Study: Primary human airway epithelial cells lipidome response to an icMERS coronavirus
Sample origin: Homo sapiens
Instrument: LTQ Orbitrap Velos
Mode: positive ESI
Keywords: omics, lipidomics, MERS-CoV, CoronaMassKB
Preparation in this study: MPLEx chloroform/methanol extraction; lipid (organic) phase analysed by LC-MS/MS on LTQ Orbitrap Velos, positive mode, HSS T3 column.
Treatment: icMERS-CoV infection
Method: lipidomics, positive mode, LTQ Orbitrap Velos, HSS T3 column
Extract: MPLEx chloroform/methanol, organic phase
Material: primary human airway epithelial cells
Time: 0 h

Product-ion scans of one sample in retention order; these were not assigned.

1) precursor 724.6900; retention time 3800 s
#peak_mz | Intensity [%]
333.403 | 23
340.084 | 15
351.347 | 83
364.245 | 19
390.404 | 12
666.638 | 100
681.567 | 40
706.698 | 55
707.497 | 24
708.395 | 45

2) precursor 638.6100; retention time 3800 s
#peak_mz | Intensity [%]
264.269 | 30
267.268 | 39
282.251 | 25
282.278 | 28
283.263 | 29
300.289 | 31
311.293 | 56
323.333 | 28
620.582 | 100
620.660 | 53

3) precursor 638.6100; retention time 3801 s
#peak_mz | Intensity [%]
282.290 | 4
313.313 | 4
337.289 | 6
339.327 | 23
341.303 | 28
602.671 | 6
603.636 | 27
604.703 | 9
620.724 | 100
621.608 | 27

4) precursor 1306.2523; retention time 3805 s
#peak_mz | Intensity [%]
707.712 | 25
907.150 | 23
1014.925 | 45
1137.998 | 25
1228.988 | 27
1232.089 | 40
1259.009 | 22
1264.251 | 40
1288.234 | 100
1289.479 | 42

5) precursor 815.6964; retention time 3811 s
#peak_mz | Intensity [%]
184.041 | 100
630.665 | 6
674.652 | 29
797.750 | 22

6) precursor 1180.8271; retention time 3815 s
#peak_mz | Intensity [%]
431.410 | 18
578.613 | 46
694.724 | 24
848.523 | 18
856.901 | 17
907.110 | 14
974.881 | 18
1158.261 | 16
1162.479 | 16
1163.105 | 100

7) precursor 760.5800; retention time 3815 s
#peak_mz | Intensity [%]
184.081 | 70
364.295 | 9
365.296 | 11
366.297 | 7
392.358 | 9
393.359 | 14
394.348 | 7
396.396 | 5
619.679 | 100
742.707 | 10

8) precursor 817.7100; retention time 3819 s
#peak_mz | Intensity [%]
184.005 | 100
185.004 | 28
186.054 | 9
631.693 | 4
632.629 | 34
799.767 | 35

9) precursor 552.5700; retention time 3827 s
#peak_mz | Intensity [%]
296.269 | 12
496.338 | 24
506.682 | 5
517.580 | 8
520.611 | 9
533.732 | 10
534.626 | 100
535.556 | 64

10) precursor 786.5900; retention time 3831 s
#peak_mz | Intensity [%]
184.065 | 87
390.299 | 17
391.320 | 20
392.348 | 39
393.369 | 49
394.371 | 38
395.483 | 13
396.385 | 7
645.682 | 100
768.733 | 22

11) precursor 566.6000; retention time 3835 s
#peak_mz | Intensity [%]
267.233 | 100
281.248 | 5
298.284 | 6
300.296 | 17
309.314 | 6
310.288 | 4
508.577 | 29
547.598 | 6
548.593 | 42
549.528 | 14

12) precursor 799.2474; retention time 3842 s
#peak_mz | Intensity [%]
184.047 | 56
547.277 | 17
548.337 | 7
616.013 | 7
659.625 | 100
739.884 | 5
740.840 | 12
741.696 | 9
781.750 | 20
782.733 | 35

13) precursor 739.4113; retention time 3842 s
#peak_mz | Intensity [%]
339.986 | 19
347.325 | 29
364.278 | 3
365.331 | 100
370.402 | 3
606.740 | 4
683.604 | 3
704.608 | 3
720.983 | 8
722.237 | 58

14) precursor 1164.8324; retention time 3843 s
#peak_mz | Intensity [%]
559.520 | 36
658.843 | 49
659.755 | 63
660.745 | 71
677.924 | 66
678.840 | 100
839.876 | 48
1002.913 | 81
1146.984 | 62
1148.175 | 33

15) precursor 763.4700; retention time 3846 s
#peak_mz | Intensity [%]
184.040 | 8
283.057 | 9
322.033 | 20
389.436 | 39
407.420 | 100
506.174 | 10
507.199 | 8
508.131 | 8
745.879 | 9
746.496 | 24

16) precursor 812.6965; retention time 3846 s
#peak_mz | Intensity [%]
110.021 | 2
120.966 | 7
184.073 | 100
207.998 | 51
605.549 | 12
627.532 | 6

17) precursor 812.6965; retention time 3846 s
#peak_mz | Intensity [%]
184.074 | 33
208.007 | 24
391.349 | 11
605.623 | 26
627.601 | 15
632.802 | 21
671.658 | 20
725.574 | 28
753.646 | 11
794.811 | 100

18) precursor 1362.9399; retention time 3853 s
#peak_mz | Intensity [%]
814.786 | 52
843.726 | 49
867.866 | 70
987.001 | 41
1039.049 | 45
1138.979 | 49
1300.441 | 64
1316.288 | 40
1345.311 | 100
1346.001 | 47

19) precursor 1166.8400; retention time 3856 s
#peak_mz | Intensity [%]
466.489 | 22
563.549 | 65
577.500 | 34
803.396 | 23
887.856 | 31
1004.990 | 29
1123.946 | 21
1135.325 | 24
1149.132 | 100
1149.786 | 23

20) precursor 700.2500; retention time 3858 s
#peak_mz | Intensity [%]
149.045 | 53
221.084 | 100
222.084 | 26
223.080 | 32
225.042 | 64
239.094 | 59
295.103 | 51
297.100 | 33
299.061 | 34
371.119 | 27

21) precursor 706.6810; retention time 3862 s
#peak_mz | Intensity [%]
95.086 | 4
109.101 | 3
184.073 | 100
185.077 | 15
264.270 | 13
265.270 | 8
328.080 | 5
340.283 | 4
453.203 | 4
454.213 | 5

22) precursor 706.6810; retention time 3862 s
#peak_mz | Intensity [%]
184.046 | 14
579.533 | 9
580.407 | 41
581.449 | 21
630.741 | 8
631.704 | 67
649.635 | 100
688.748 | 20
689.838 | 35
690.812 | 8

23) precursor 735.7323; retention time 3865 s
#peak_mz | Intensity [%]
184.001 | 10
630.641 | 53
648.610 | 100
649.601 | 3
716.767 | 3
717.797 | 10
718.753 | 3
735.741 | 12

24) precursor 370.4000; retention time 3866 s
#peak_mz | Intensity [%]
282.315 | 22
283.323 | 7
284.331 | 2
300.326 | 16
326.378 | 1
352.394 | 1
370.404 | 100

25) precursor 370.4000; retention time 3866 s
#peak_mz | Intensity [%]
282.327 | 100
283.311 | 86
284.340 | 6
300.331 | 63
326.376 | 4
352.403 | 17

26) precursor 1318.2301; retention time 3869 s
#peak_mz | Intensity [%]
635.691 | 20
670.764 | 48
676.597 | 22
740.524 | 20
1057.908 | 21
1254.389 | 25
1282.236 | 20
1300.432 | 47
1301.317 | 32
1318.221 | 100

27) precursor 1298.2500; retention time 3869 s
#peak_mz | Intensity [%]
551.461 | 27
654.709 | 20
968.902 | 21
1175.087 | 19
1204.091 | 19
1221.244 | 24
1238.004 | 22
1280.312 | 45
1281.407 | 100
1298.245 | 54

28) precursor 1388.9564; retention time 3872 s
#peak_mz | Intensity [%]
652.792 | 17
804.840 | 16
817.524 | 25
824.982 | 20
825.626 | 76
843.564 | 100
881.634 | 16
1271.568 | 16
1331.553 | 25
1371.317 | 43

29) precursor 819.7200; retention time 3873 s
#peak_mz | Intensity [%]
184.043 | 100
185.016 | 28
185.994 | 10
633.760 | 3
634.650 | 22
678.797 | 2
695.807 | 4
759.561 | 3
801.843 | 18

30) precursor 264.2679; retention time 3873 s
#peak_mz | Intensity [%]
132.158 | 100
137.139 | 13
147.193 | 7
149.105 | 8
167.053 | 6
204.255 | 25
205.227 | 7
207.227 | 11
246.189 | 19
247.266 | 26
